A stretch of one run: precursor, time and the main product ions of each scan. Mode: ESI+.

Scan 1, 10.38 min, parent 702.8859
M/Z        Intensity
123.0399   4
158.9618   8
174.9588   5
226.9518   100
227.9515   10
294.9400   14
362.9270   41
430.9134   16
431.8804   4
566.8960   4

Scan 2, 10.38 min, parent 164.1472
M/Z        Intensity
94.0655    11
102.1236   10
107.0733   19
120.0808   28
134.0965   89
135.1030   100
139.0625   12
147.1058   10
148.1133   19
149.1203   20

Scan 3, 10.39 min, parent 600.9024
M/Z        Intensity
158.9645   38
213.1873   18
226.9511   100
294.9434   26
308.8843   18
362.9305   36
405.8517   18
430.9152   60
558.5677   20
598.3856   18

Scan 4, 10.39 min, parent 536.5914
M/Z        Intensity
123.1172   78
129.9902   75
147.1130   70
160.1143   64
169.0963   70
197.9708   64
226.9504   67
265.9592   100
269.2272   76
447.2182   71

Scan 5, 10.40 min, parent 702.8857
M/Z        Intensity
158.9643   11
226.9506   100
227.9532   9
244.9706   5
294.9375   19
336.9283   5
362.9258   33
363.9308   10
364.9288   5
430.9197   14

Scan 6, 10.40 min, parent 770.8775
M/Z        Intensity
158.9639   7
226.9500   100
294.9356   19
362.9263   58
364.9319   9
365.0978   6
430.9173   28
431.9093   9
498.9108   8
632.4067   8

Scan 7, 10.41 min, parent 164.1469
M/Z        Intensity
106.0641   15
120.0785   55
134.0960   100
135.1028   100
136.1066   26
138.0874   15
148.1111   39
149.1171   20
150.0917   16
164.1438   22

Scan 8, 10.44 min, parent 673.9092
M/Z        Intensity
132.9836   18
136.1093   17
200.9530   91
226.9514   100
265.9604   43
336.9273   50
378.9362   20
404.9230   21
405.9231   19
583.8684   19

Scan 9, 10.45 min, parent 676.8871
M/Z        Intensity
200.9485   29
226.9511   23
265.9619   20
294.9424   23
336.9270   76
362.9280   23
404.9159   100
404.9821   19
472.9097   37
537.9091   23

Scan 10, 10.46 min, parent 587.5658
M/Z        Intensity
200.9428   17
226.9534   14
265.9646   19
266.9623   12
312.9163   16
333.9669   13
336.9290   16
544.5533   18
585.1060   12
587.5576   100

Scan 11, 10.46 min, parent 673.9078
M/Z        Intensity
129.9856   30
149.0286   18
200.9524   100
226.9515   66
265.9607   34
336.9312   49
353.9221   19
362.9254   28
393.2872   27
672.3864   21

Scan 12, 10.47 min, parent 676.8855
M/Z        Intensity
200.9709   56
226.9708   42
232.9249   41
265.9872   50
313.2892   22
336.9576   42
362.9661   71
401.9807   30
404.9530   100
472.9461   43

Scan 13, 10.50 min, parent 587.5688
M/Z        Intensity
158.9790   52
201.9654   37
216.9765   39
226.9688   100
265.9839   31
293.2023   34
336.9589   45
356.9050   29
408.9310   31
519.2987   34

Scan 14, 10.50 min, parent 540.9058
M/Z        Intensity
129.9958   25
135.0150   15
158.9775   24
159.9868   15
200.9690   100
201.0190   13
201.9683   14
226.9735   43
391.2838   15
537.6332   23

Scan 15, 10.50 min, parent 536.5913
M/Z        Intensity
130.0017   83
147.1303   44
158.9764   78
200.9710   64
209.1532   50
226.9695   44
265.9801   100
379.8451   45
401.9858   48
436.9156   45

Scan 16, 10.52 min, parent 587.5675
M/Z        Intensity
158.9621   37
177.0482   32
200.9488   100
226.9503   83
315.1882   30
336.9254   30
340.1643   27
369.1836   26
385.1729   27
489.3843   28

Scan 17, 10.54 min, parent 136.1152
M/Z        Intensity
94.0739    10
105.0700   7
106.0754   36
107.0783   11
118.0717   12
120.0917   49
121.0991   100
122.1016   11
123.1039   7
134.1092   25

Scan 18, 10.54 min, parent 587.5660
M/Z        Intensity
158.9748   39
189.0691   46
200.9733   76
226.9701   100
310.9652   39
317.9285   34
336.9625   64
451.1686   35
469.9572   35
536.1216   48

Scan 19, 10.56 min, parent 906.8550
M/Z        Intensity
226.9722   42
362.9617   66
363.9583   17
430.9562   100
431.9643   17
498.9512   68
566.9457   33
634.9282   15
635.9335   17
702.9276   21

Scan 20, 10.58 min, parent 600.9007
M/Z        Intensity
135.0162   12
158.9794   25
226.9719   100
362.9560   34
430.9596   21
431.9554   27
496.3786   15
498.9426   24
566.9503   18
567.9208   16

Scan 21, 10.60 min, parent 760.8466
M/Z        Intensity
216.9186   38
226.9471   100
227.9484   30
294.9391   19
352.9004   24
354.8842   25
362.9298   24
378.8994   19
420.8847   25
430.9157   19

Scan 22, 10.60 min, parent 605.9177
M/Z        Intensity
129.9855   28
197.9790   16
200.9497   41
226.9479   100
265.9592   80
336.9218   27
437.2126   17
447.3076   18
514.8931   16
603.4111   17

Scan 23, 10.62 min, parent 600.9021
M/Z        Intensity
158.9619   58
226.9490   100
242.9300   21
294.9381   34
362.9215   22
382.8727   18
430.9144   60
498.8976   41
558.5496   19
559.5781   18

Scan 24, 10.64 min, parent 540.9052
M/Z        Intensity
132.9844   11
158.9604   13
200.9503   100
226.9424   11
265.9583   27
272.9066   11
311.1544   13
411.9110   11
537.3575   11
538.2668   15

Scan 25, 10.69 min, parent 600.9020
M/Z        Intensity
158.9641   16
226.9487   100
243.9331   15
258.8989   17
357.1913   16
362.9276   53
395.9895   15
430.9115   34
498.8998   38
559.5476   17

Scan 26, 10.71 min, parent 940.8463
M/Z        Intensity
226.9473   100
362.9311   22
430.9157   22
430.9911   19
498.8935   23
566.8740   22
605.9078   19
634.8632   31
845.8719   17
939.1137   15

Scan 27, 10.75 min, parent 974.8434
M/Z        Intensity
158.9589   15
225.7902   21
226.9503   85
362.9247   59
364.9268   25
430.9142   100
498.9026   59
566.8810   75
634.8727   33
702.8726   39

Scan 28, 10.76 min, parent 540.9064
M/Z        Intensity
129.9865   24
158.9626   27
174.9503   16
177.1633   16
197.9757   21
198.9752   14
200.9514   100
226.9530   21
310.9344   13
538.5658   25

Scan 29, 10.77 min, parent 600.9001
M/Z        Intensity
90.9776    20
158.9630   47
191.9358   16
226.9479   100
294.9421   29
362.9219   44
363.9162   17
430.9131   34
498.9046   22
598.8754   16

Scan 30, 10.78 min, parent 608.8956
M/Z        Intensity
129.9877   14
142.9430   17
200.9516   100
215.1856   15
226.9500   43
243.9468   15
265.9611   28
294.9390   14
336.9292   25
606.8382   15

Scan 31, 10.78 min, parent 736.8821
M/Z        Intensity
158.9648   40
226.9504   100
265.9608   14
294.9436   15
362.9306   31
430.9175   30
463.0681   21
566.8874   13
641.1633   12
702.8695   13

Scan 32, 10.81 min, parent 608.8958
M/Z        Intensity
200.9521   100
226.9495   48
243.9374   13
265.9586   14
270.9723   9
336.9258   23
362.9321   9
404.9126   14
408.8790   10
540.3610   10

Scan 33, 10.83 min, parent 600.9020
M/Z        Intensity
158.9603   35
226.9494   100
326.8970   26
362.9246   61
430.9126   37
432.9091   19
468.3955   17
498.8929   21
502.8669   17
566.8905   24

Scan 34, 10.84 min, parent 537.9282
M/Z        Intensity
119.0837   21
123.1155   21
129.9833   48
158.9612   41
200.9478   100
226.9509   54
264.9302   19
282.2734   18
381.7807   19
430.9072   19

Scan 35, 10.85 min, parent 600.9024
M/Z        Intensity
158.9616   59
226.9490   100
294.9337   15
296.9428   17
362.9220   51
427.2039   16
430.9084   32
465.2424   15
521.0213   16
531.1964   15

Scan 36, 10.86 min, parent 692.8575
M/Z        Intensity
200.9462   20
216.9204   24
226.9492   100
227.9656   16
336.9249   19
352.8972   30
362.9283   30
404.9303   15
430.9431   16
690.7968   31

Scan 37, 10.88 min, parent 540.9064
M/Z        Intensity
129.9926   18
158.9629   54
200.9535   100
226.9776   19
265.9666   23
268.9353   23
382.1141   17
389.1607   20
538.5887   18
538.6222   16

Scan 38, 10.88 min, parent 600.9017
M/Z        Intensity
158.9642   31
200.9605   13
226.9518   100
227.9561   12
265.9660   12
362.9294   29
422.8880   12
446.6812   12
499.9166   12
566.9031   23

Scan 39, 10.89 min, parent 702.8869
M/Z        Intensity
158.9644   13
226.9223   4
226.9520   100
227.9564   7
294.9394   12
295.9420   4
345.3119   3
362.9301   46
430.9169   12
498.9158   5

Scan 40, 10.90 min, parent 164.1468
M/Z        Intensity
92.0576    8
107.0783   9
115.0505   10
120.0792   14
134.0968   68
135.1043   100
136.1058   25
148.1109   23
149.1204   29
164.1431   20

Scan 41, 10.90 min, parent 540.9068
M/Z        Intensity
129.9872   27
135.0045   21
158.9630   43
200.9507   100
201.9554   22
226.9498   54
270.9842   16
350.2780   15
538.3997   14
538.5864   15

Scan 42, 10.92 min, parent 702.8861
M/Z        Intensity
158.9632   9
226.9518   100
227.9516   5
228.9552   6
294.9380   15
362.9292   41
404.9183   4
430.9153   19
498.9021   4
566.8856   4

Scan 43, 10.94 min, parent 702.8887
M/Z        Intensity
158.9636   14
226.9511   100
227.9549   7
294.9377   14
362.9279   31
363.9300   5
430.9147   16
431.9098   3
434.9005   3
498.9019   4

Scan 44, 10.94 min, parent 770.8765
M/Z        Intensity
158.9659   18
226.9502   100
294.9369   24
362.9287   66
363.9348   7
430.9144   47
431.9203   8
498.9075   13
566.8974   10
634.8809   7

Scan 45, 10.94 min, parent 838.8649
M/Z        Intensity
226.9511   46
227.9615   7
294.9400   7
362.9267   42
430.9155   100
431.9181   6
498.7803   5
498.9073   26
566.8873   10
634.8970   6

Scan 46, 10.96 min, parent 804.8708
M/Z        Intensity
160.9738   14
226.9519   100
362.9265   73
430.9178   18
498.9092   26
499.9182   16
566.8892   41
634.8926   19
635.9058   12
770.8430   12

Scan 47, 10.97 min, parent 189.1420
M/Z        Intensity
120.0775   17
133.0754   16
134.0958   100
135.1034   22
148.0944   17
149.1194   49
158.0934   16
160.1136   18
173.1083   37
174.1107   18

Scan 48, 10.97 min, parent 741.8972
M/Z        Intensity
158.9654   25
200.9503   33
226.9503   100
242.9201   26
265.9635   46
336.9276   42
362.9384   17
469.9177   19
472.8978   30
739.6332   15

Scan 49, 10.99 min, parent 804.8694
M/Z        Intensity
158.9679   15
226.9503   100
362.9229   31
430.9108   30
498.9005   31
598.8850   18
634.9174   16
702.8646   16
770.8533   33
788.5166   15

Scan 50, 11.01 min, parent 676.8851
M/Z        Intensity
200.9539   33
226.9512   79
336.9265   100
362.9293   28
401.9392   30
404.9152   50
405.9160   18
407.0695   19
470.0078   18
472.9122   37

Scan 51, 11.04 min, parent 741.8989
M/Z        Intensity
158.9632   27
200.9530   51
226.9507   100
265.9605   41
294.9373   20
333.9487   20
336.9263   42
401.9283   20
404.9173   31
673.5277   21

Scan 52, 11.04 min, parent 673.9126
M/Z        Intensity
200.9538   100
226.9505   97
228.9545   16
242.9206   17
265.9602   67
336.9283   34
362.9348   16
366.9135   17
404.8976   18
537.9249   19

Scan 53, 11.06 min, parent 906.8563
M/Z        Intensity
158.9639   14
218.9230   9
226.9492   70
294.9420   10
362.9265   38
430.9168   100
431.9182   15
498.9026   47
566.8895   54
634.8716   18

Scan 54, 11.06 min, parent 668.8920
M/Z        Intensity
158.9630   30
226.9494   100
227.9591   18
362.9210   71
401.9384   19
430.9129   89
498.9065   35
566.8910   56
665.5403   41
666.5494   22

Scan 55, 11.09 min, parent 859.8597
M/Z        Intensity
226.9500   100
430.9143   17
498.9015   23
589.4113   13
719.8423   13
809.9136   13
856.5569   14
857.5423   16
857.5837   27
857.6596   17

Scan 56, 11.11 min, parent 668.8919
M/Z        Intensity
158.9630   34
226.9483   100
362.9280   52
396.8868   16
430.9147   63
498.9036   22
566.8898   34
634.8755   19
665.5438   35
665.7106   17

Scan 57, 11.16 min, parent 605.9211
M/Z        Intensity
129.9859   14
158.9639   30
197.9706   10
200.9502   100
226.9484   40
265.9617   23
268.2922   10
363.1485   9
378.9034   9
520.3495   10

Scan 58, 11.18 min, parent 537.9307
M/Z        Intensity
129.9866   63
158.9597   17
200.9485   100
206.1119   19
226.9408   24
265.9627   26
301.2090   19
361.2399   23
441.2216   19
536.3195   18

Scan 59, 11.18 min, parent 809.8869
M/Z        Intensity
150.1260   30
158.9629   38
200.9541   27
226.9495   100
265.9619   23
362.9248   27
401.9370   23
404.9133   35
469.9259   21
540.9086   21

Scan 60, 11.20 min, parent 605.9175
M/Z        Intensity
129.9907   24
197.9730   21
200.9494   100
224.0945   17
226.9507   55
265.9610   53
266.9666   17
301.2357   16
336.9250   23
559.3068   15

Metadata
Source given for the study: Scleractinia
Instrument: maXis
Preparation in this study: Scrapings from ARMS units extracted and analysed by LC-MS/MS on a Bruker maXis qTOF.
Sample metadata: setting: coral reef with pH gradient, Papua New Guinea; material: ARMS unit scrapings; method: maXis qTOF LC-MS
Data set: Papua New Guinea pH gradient ARMS
